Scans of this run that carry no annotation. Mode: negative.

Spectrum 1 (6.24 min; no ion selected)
241.000 -> I=10000

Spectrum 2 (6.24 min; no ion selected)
255.200 -> I=10000

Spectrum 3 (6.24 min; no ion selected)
255.200 -> I=10000

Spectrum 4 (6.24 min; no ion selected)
255.200 -> I=10000

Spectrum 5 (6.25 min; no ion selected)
255.200 -> I=10000

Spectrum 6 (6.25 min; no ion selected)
288.290 -> I=10000

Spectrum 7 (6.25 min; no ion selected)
241.200 -> I=10000

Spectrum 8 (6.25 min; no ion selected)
241.000 -> I=10000

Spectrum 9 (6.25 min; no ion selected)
255.200 -> I=10000

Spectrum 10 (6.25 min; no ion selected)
255.200 -> I=10000

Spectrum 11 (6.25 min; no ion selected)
255.200 -> I=10000

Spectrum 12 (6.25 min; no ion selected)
255.200 -> I=10000

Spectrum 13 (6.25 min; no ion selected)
288.290 -> I=10000

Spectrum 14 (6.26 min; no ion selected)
241.200 -> I=10000

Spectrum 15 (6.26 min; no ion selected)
241.000 -> I=10000

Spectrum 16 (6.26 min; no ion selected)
255.200 -> I=10000

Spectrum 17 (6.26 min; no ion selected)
255.200 -> I=10000

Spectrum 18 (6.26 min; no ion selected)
255.200 -> I=10000

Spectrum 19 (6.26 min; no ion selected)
255.200 -> I=10000

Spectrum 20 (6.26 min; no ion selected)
288.290 -> I=10000

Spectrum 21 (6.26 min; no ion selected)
241.200 -> I=10000

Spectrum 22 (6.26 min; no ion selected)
241.000 -> I=10000

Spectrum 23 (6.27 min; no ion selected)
255.200 -> I=10000

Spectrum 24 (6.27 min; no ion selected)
255.200 -> I=10000

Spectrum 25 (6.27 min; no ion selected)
255.200 -> I=10000

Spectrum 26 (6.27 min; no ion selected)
255.200 -> I=10000

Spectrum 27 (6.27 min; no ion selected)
288.290 -> I=10000

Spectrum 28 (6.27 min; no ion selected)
241.200 -> I=10000

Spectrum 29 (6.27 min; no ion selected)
241.000 -> I=10000

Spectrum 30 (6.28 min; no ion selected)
255.200 -> I=10000

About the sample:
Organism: Mus musculus
Instrument: Agilent 6460 QQQ
Study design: Mouse liver metabolites were mixed with condensates of the MED1 low-complexity domain and phage lambda RNA. Input, aqueous and condensate phases were compared to quantify phospholipid enrichment using isotope-labelled standards. Subsets varied the timing of metabolite addition and the heat step.
Material: liver metabolite extract with MED1 condensates
Method: standard dilution 1 in 20
Treatment: MED1 low-complexity domain with 150 nM RNA
Metabolite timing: added before incubation
Fraction: input
Extract: no heat step
Project: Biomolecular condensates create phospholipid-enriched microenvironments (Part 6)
